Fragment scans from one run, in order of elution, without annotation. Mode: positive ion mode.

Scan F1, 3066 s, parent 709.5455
mz 186.014 abund 177, mz 185.029 abund 340, mz 184.019 abund 999

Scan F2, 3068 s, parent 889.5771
mz 799.976 abund 60, mz 629.548 abund 203, mz 363.294 abund 65, mz 358.886 abund 54, mz 345.279 abund 197, mz 341.307 abund 92, mz 317.061 abund 85, mz 289.251 abund 118, mz 184.073 abund 999, mz 109.102 abund 55

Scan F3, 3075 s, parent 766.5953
mz 707.461 abund 184, mz 668.459 abund 109, mz 625.511 abund 151, mz 583.468 abund 333, mz 561.488 abund 107, mz 338.278 abund 27, mz 186.078 abund 41, mz 185.077 abund 116, mz 184.073 abund 999, mz 146.982 abund 207

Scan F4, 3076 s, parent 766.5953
mz 748.826 abund 40, mz 708.606 abund 999, mz 707.580 abund 960, mz 706.956 abund 78, mz 668.570 abund 131, mz 625.567 abund 669, mz 624.611 abund 61, mz 623.671 abund 40, mz 583.585 abund 254, mz 184.004 abund 149

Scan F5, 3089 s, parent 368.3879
mz 287.290 abund 364, mz 259.161 abund 700, mz 257.229 abund 343, mz 243.196 abund 999, mz 229.135 abund 333, mz 219.232 abund 281, mz 215.154 abund 504, mz 175.215 abund 294, mz 161.021 abund 410, mz 146.965 abund 309

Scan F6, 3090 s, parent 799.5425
mz 781.628 abund 153, mz 697.610 abund 20, mz 487.393 abund 98, mz 461.334 abund 853, mz 459.367 abund 999, mz 443.375 abund 26, mz 441.332 abund 35, mz 433.330 abund 81, mz 341.358 abund 33, mz 339.349 abund 32

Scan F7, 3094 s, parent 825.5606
mz 807.687 abund 102, mz 626.642 abund 39, mz 487.295 abund 999, mz 459.237 abund 965, mz 389.319 abund 47, mz 367.320 abund 67, mz 361.248 abund 28, mz 339.260 abund 73

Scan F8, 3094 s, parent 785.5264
mz 591.535 abund 84, mz 262.050 abund 43, mz 207.998 abund 43, mz 195.003 abund 999, mz 186.077 abund 99, mz 185.077 abund 219, mz 184.073 abund 968, mz 176.992 abund 54, mz 125.000 abund 74, mz 95.085 abund 45

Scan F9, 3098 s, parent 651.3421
mz 634.316 abund 748, mz 633.405 abund 169, mz 341.326 abund 68, mz 322.037 abund 449, mz 295.264 abund 999, mz 277.256 abund 97

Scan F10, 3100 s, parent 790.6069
mz 772.628 abund 40, mz 732.630 abund 999, mz 731.829 abund 59, mz 730.590 abund 22, mz 692.542 abund 38, mz 649.566 abund 241, mz 605.633 abund 334, mz 604.683 abund 73, mz 603.606 abund 33, mz 183.996 abund 144

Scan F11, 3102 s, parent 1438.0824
mz 1379.030 abund 58, mz 915.662 abund 60, mz 889.646 abund 57, mz 746.654 abund 147, mz 732.594 abund 999, mz 720.614 abund 122, mz 707.233 abund 30, mz 706.578 abund 893

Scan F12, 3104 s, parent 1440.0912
mz 747.703 abund 144, mz 746.691 abund 108, mz 734.647 abund 194, mz 733.680 abund 999, mz 732.746 abund 906, mz 721.694 abund 135, mz 720.678 abund 117, mz 708.684 abund 166, mz 707.693 abund 889, mz 706.740 abund 859

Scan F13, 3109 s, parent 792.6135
mz 733.477 abund 165, mz 694.465 abund 25, mz 651.525 abund 60, mz 609.484 abund 340, mz 587.503 abund 94, mz 186.077 abund 28, mz 185.077 abund 94, mz 184.073 abund 999, mz 146.982 abund 180

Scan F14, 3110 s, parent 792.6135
mz 774.743 abund 46, mz 755.663 abund 21, mz 734.672 abund 999, mz 733.574 abund 652, mz 651.648 abund 125, mz 609.594 abund 128, mz 607.662 abund 62, mz 184.015 abund 85

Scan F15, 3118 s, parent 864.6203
mz 806.639 abund 100, mz 702.547 abund 107, mz 679.661 abund 66, mz 653.666 abund 41, mz 540.622 abund 999, mz 522.624 abund 124

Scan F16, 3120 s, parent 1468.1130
mz 1137.946 abund 30, mz 1050.025 abund 24, mz 812.571 abund 27, mz 542.947 abund 24, mz 255.237 abund 22, mz 190.780 abund 22, mz 186.078 abund 102, mz 185.077 abund 214, mz 184.073 abund 999, mz 125.000 abund 69

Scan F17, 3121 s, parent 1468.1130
mz 1409.209 abund 47, mz 749.780 abund 93, mz 748.713 abund 107, mz 747.698 abund 118, mz 746.789 abund 51, mz 736.702 abund 209, mz 735.708 abund 581, mz 734.689 abund 999, mz 733.701 abund 822, mz 732.690 abund 388

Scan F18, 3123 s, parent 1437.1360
mz 1378.163 abund 21, mz 916.692 abund 40, mz 915.637 abund 894, mz 888.640 abund 22, mz 746.634 abund 90, mz 733.571 abund 37, mz 732.609 abund 999, mz 719.681 abund 38, mz 705.676 abund 544, mz 704.960 abund 55

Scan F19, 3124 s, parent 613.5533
mz 596.490 abund 106, mz 595.556 abund 131, mz 381.414 abund 128, mz 327.377 abund 162, mz 309.325 abund 260, mz 287.213 abund 201, mz 271.283 abund 141, mz 269.297 abund 999, mz 239.293 abund 109, mz 203.180 abund 310

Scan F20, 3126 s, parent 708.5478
mz 186.078 abund 165, mz 185.077 abund 304, mz 184.073 abund 999, mz 125.000 abund 58

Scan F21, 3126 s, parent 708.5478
mz 690.707 abund 24, mz 689.671 abund 34, mz 186.005 abund 156, mz 185.009 abund 304, mz 184.027 abund 999

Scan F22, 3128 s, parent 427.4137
mz 409.373 abund 510, mz 353.362 abund 644, mz 335.267 abund 999, mz 269.191 abund 471, mz 167.099 abund 423, mz 153.055 abund 369, mz 139.038 abund 414, mz 125.062 abund 615, mz 110.996 abund 856, mz 97.053 abund 747

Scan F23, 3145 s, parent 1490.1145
mz 1431.105 abund 52, mz 941.618 abund 60, mz 915.611 abund 50, mz 772.608 abund 134, mz 758.589 abund 999, mz 746.637 abund 116, mz 732.614 abund 940

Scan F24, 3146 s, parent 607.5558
mz 533.586 abund 114, mz 532.644 abund 228, mz 322.295 abund 302, mz 321.290 abund 233, mz 268.242 abund 351, mz 267.248 abund 455, mz 266.250 abund 994, mz 265.241 abund 999, mz 248.232 abund 211, mz 247.198 abund 187

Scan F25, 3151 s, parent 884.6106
mz 866.723 abund 917, mz 826.669 abund 271, mz 824.638 abund 999, mz 758.770 abund 288, mz 703.435 abund 359, mz 699.008 abund 404, mz 689.715 abund 371, mz 630.676 abund 313, mz 418.504 abund 335, mz 184.088 abund 605

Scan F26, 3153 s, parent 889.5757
mz 871.657 abund 59, mz 629.608 abund 678, mz 628.639 abund 192, mz 627.689 abund 80, mz 607.623 abund 389, mz 606.745 abund 208, mz 605.600 abund 112, mz 285.020 abund 179, mz 283.966 abund 282, mz 283.002 abund 999

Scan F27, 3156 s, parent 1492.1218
mz 773.666 abund 122, mz 772.665 abund 108, mz 760.654 abund 282, mz 759.670 abund 999, mz 758.650 abund 790, mz 747.690 abund 114, mz 746.687 abund 112, mz 734.650 abund 235, mz 733.660 abund 873, mz 732.655 abund 774

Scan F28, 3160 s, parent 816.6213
mz 799.695 abund 55, mz 758.724 abund 249, mz 757.516 abund 62, mz 718.644 abund 95, mz 675.703 abund 49, mz 631.608 abund 999, mz 630.568 abund 168, mz 629.673 abund 134, mz 605.597 abund 212, mz 183.942 abund 275

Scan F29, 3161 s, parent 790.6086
mz 732.593 abund 999, mz 730.586 abund 31, mz 692.518 abund 92, mz 649.581 abund 112, mz 605.645 abund 487, mz 604.703 abund 52, mz 603.562 abund 44, mz 591.609 abund 280, mz 524.412 abund 43, mz 183.995 abund 606

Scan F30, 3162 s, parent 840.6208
mz 822.705 abund 27, mz 782.640 abund 509, mz 655.635 abund 999, mz 654.700 abund 137, mz 653.641 abund 90, mz 641.593 abund 47, mz 629.715 abund 32, mz 184.068 abund 21

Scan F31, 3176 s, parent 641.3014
mz 624.249 abund 999, mz 623.055 abund 63, mz 621.863 abund 22, mz 340.020 abund 350, mz 267.208 abund 753, mz 249.255 abund 55

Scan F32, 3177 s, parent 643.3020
mz 626.204 abund 999, mz 624.787 abund 100, mz 342.089 abund 173, mz 341.208 abund 115, mz 340.088 abund 81, mz 285.221 abund 44, mz 269.264 abund 226, mz 268.268 abund 205, mz 267.230 abund 504, mz 249.314 abund 46

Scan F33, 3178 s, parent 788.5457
mz 788.551 abund 144, mz 729.482 abund 905, mz 690.459 abund 97, mz 646.488 abund 145, mz 605.489 abund 392, mz 603.534 abund 352, mz 583.508 abund 129, mz 185.077 abund 71, mz 184.073 abund 999, mz 146.982 abund 139

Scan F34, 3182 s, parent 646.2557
mz 629.447 abund 443, mz 628.527 abund 838, mz 627.662 abund 999, mz 361.308 abund 364, mz 360.320 abund 569, mz 344.037 abund 650, mz 343.267 abund 254, mz 287.351 abund 196, mz 268.094 abund 264, mz 192.127 abund 236

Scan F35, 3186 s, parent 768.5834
mz 709.505 abund 419, mz 670.532 abund 146, mz 627.595 abund 165, mz 625.692 abund 26, mz 585.632 abund 88, mz 483.478 abund 24, mz 186.030 abund 82, mz 184.947 abund 245, mz 183.981 abund 999

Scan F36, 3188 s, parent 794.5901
mz 776.683 abund 72, mz 751.437 abund 51, mz 735.597 abund 64, mz 653.629 abund 439, mz 652.686 abund 84, mz 609.689 abund 365, mz 608.753 abund 121, mz 607.624 abund 164, mz 185.012 abund 190, mz 184.010 abund 999

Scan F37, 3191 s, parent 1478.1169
mz 1419.178 abund 67, mz 941.818 abund 63, mz 903.677 abund 42, mz 772.677 abund 138, mz 758.663 abund 999, mz 734.655 abund 101, mz 720.651 abund 841

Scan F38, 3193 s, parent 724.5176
mz 706.589 abund 245, mz 705.588 abund 158, mz 599.614 abund 27, mz 366.299 abund 399, mz 365.311 abund 999, mz 364.332 abund 855, mz 361.301 abund 192, mz 360.313 abund 353, mz 359.300 abund 207, mz 184.017 abund 48

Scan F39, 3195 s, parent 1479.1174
mz 773.764 abund 82, mz 772.829 abund 94, mz 760.699 abund 325, mz 759.720 abund 999, mz 758.702 abund 636, mz 735.728 abund 126, mz 734.795 abund 80, mz 722.693 abund 296, mz 721.664 abund 776, mz 720.692 abund 621

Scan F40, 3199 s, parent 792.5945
mz 651.636 abund 999, mz 650.666 abund 595, mz 649.642 abund 107, mz 607.644 abund 546, mz 606.668 abund 149, mz 605.670 abund 74, mz 184.000 abund 530

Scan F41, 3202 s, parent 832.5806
mz 773.561 abund 999, mz 772.578 abund 331, mz 771.949 abund 28, mz 649.547 abund 182, mz 648.652 abund 75, mz 647.590 abund 23, mz 183.963 abund 518

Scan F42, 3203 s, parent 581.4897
mz 563.454 abund 360, mz 525.224 abund 105, mz 507.533 abund 100, mz 489.463 abund 123, mz 469.456 abund 184, mz 283.184 abund 102, mz 279.260 abund 999, mz 267.167 abund 148, mz 199.064 abund 94, mz 185.018 abund 111

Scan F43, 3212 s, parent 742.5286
mz 601.510 abund 378, mz 600.507 abund 46, mz 559.469 abund 101, mz 537.488 abund 82, mz 315.280 abund 88, mz 314.277 abund 165, mz 313.274 abund 123, mz 184.073 abund 999, mz 146.982 abund 170, mz 95.085 abund 38

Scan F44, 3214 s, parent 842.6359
mz 824.614 abund 39, mz 784.724 abund 211, mz 783.671 abund 64, mz 782.617 abund 25, mz 659.789 abund 21, mz 657.712 abund 999, mz 656.729 abund 186, mz 655.667 abund 124, mz 631.791 abund 26, mz 184.030 abund 303

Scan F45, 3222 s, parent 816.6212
mz 718.485 abund 116, mz 675.523 abund 23, mz 631.563 abund 181, mz 605.549 abund 118, mz 389.303 abund 23, mz 184.073 abund 999, mz 125.000 abund 35, mz 95.086 abund 22

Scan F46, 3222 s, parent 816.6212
mz 758.628 abund 48, mz 757.596 abund 56, mz 718.600 abund 76, mz 675.678 abund 148, mz 631.635 abund 999, mz 630.796 abund 59, mz 629.703 abund 27, mz 617.718 abund 20, mz 605.636 abund 204, mz 184.033 abund 34

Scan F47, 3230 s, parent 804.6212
mz 746.706 abund 317, mz 745.653 abund 212, mz 744.850 abund 33, mz 649.659 abund 39, mz 621.708 abund 48, mz 605.665 abund 999, mz 184.037 abund 22

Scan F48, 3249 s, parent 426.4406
mz 418.912 abund 120, mz 409.465 abund 779, mz 408.407 abund 999, mz 368.427 abund 116, mz 367.157 abund 320, mz 366.308 abund 260, mz 352.403 abund 127, mz 260.270 abund 98, mz 259.204 abund 130, mz 226.236 abund 89

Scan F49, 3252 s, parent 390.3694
mz 390.370 abund 999, mz 358.417 abund 17, mz 316.374 abund 17, mz 292.300 abund 473, mz 287.899 abund 15, mz 241.086 abund 15, mz 212.221 abund 19, mz 206.055 abund 16, mz 148.078 abund 14, mz 120.046 abund 14

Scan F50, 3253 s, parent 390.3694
mz 373.314 abund 220, mz 372.333 abund 400, mz 344.403 abund 110, mz 339.337 abund 84, mz 293.067 abund 89, mz 292.344 abund 999, mz 223.101 abund 153, mz 206.181 abund 126, mz 166.012 abund 178, mz 163.176 abund 94

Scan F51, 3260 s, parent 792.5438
mz 651.578 abund 999, mz 607.624 abund 103, mz 606.660 abund 44, mz 183.994 abund 138

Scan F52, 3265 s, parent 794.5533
mz 735.585 abund 615, mz 653.653 abund 63, mz 652.675 abund 330, mz 651.672 abund 23, mz 611.643 abund 139, mz 185.010 abund 156, mz 184.027 abund 999

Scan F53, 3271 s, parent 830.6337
mz 771.492 abund 144, mz 647.500 abund 999, mz 625.518 abund 179, mz 341.304 abund 27, mz 184.073 abund 277, mz 146.982 abund 371

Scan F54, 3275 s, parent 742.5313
mz 683.537 abund 60, mz 682.548 abund 145, mz 601.599 abund 999, mz 183.993 abund 191

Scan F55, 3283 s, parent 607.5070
mz 589.681 abund 119, mz 551.406 abund 69, mz 309.300 abund 41, mz 279.254 abund 999, mz 267.217 abund 66, mz 266.212 abund 50, mz 265.290 abund 66, mz 261.188 abund 49, mz 149.119 abund 28, mz 135.035 abund 34

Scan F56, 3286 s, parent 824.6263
mz 806.715 abund 129, mz 766.731 abund 387, mz 765.610 abund 154, mz 742.728 abund 238, mz 723.679 abund 88, mz 683.786 abund 62, mz 639.720 abund 999, mz 625.600 abund 328, mz 185.090 abund 216, mz 184.057 abund 733

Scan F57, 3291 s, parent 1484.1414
mz 1425.293 abund 48, mz 949.744 abund 82, mz 901.786 abund 44, mz 780.723 abund 146, mz 767.716 abund 59, mz 766.687 abund 767, mz 742.658 abund 43, mz 732.677 abund 108, mz 718.718 abund 999, mz 717.790 abund 61

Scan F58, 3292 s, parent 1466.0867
mz 918.793 abund 321, mz 917.634 abund 381, mz 748.672 abund 232, mz 747.727 abund 317, mz 746.669 abund 373, mz 734.621 abund 999, mz 732.608 abund 960, mz 731.656 abund 291, mz 719.658 abund 471, mz 718.644 abund 354

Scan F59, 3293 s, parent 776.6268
mz 391.280 abund 35, mz 387.280 abund 115, mz 386.277 abund 187, mz 385.273 abund 95, mz 293.303 abund 27, mz 187.081 abund 33, mz 186.077 abund 178, mz 185.077 abund 177, mz 184.073 abund 999, mz 125.000 abund 27

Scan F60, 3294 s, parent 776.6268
mz 758.657 abund 262, mz 635.636 abund 150, mz 591.617 abund 520, mz 577.597 abund 391, mz 392.309 abund 498, mz 391.321 abund 999, mz 390.304 abund 682, mz 387.303 abund 244, mz 386.303 abund 310, mz 385.294 abund 202

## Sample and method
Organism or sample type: Homo sapiens
MS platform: LTQ Orbitrap Velos
Preparation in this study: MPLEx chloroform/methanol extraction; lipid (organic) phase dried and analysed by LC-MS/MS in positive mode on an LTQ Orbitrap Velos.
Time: 3 hours
Method: lipidomics, positive mode
Treatment: MERS-CoV delta35 mutant infection
Material: Calu-3 2B4 cells
Title: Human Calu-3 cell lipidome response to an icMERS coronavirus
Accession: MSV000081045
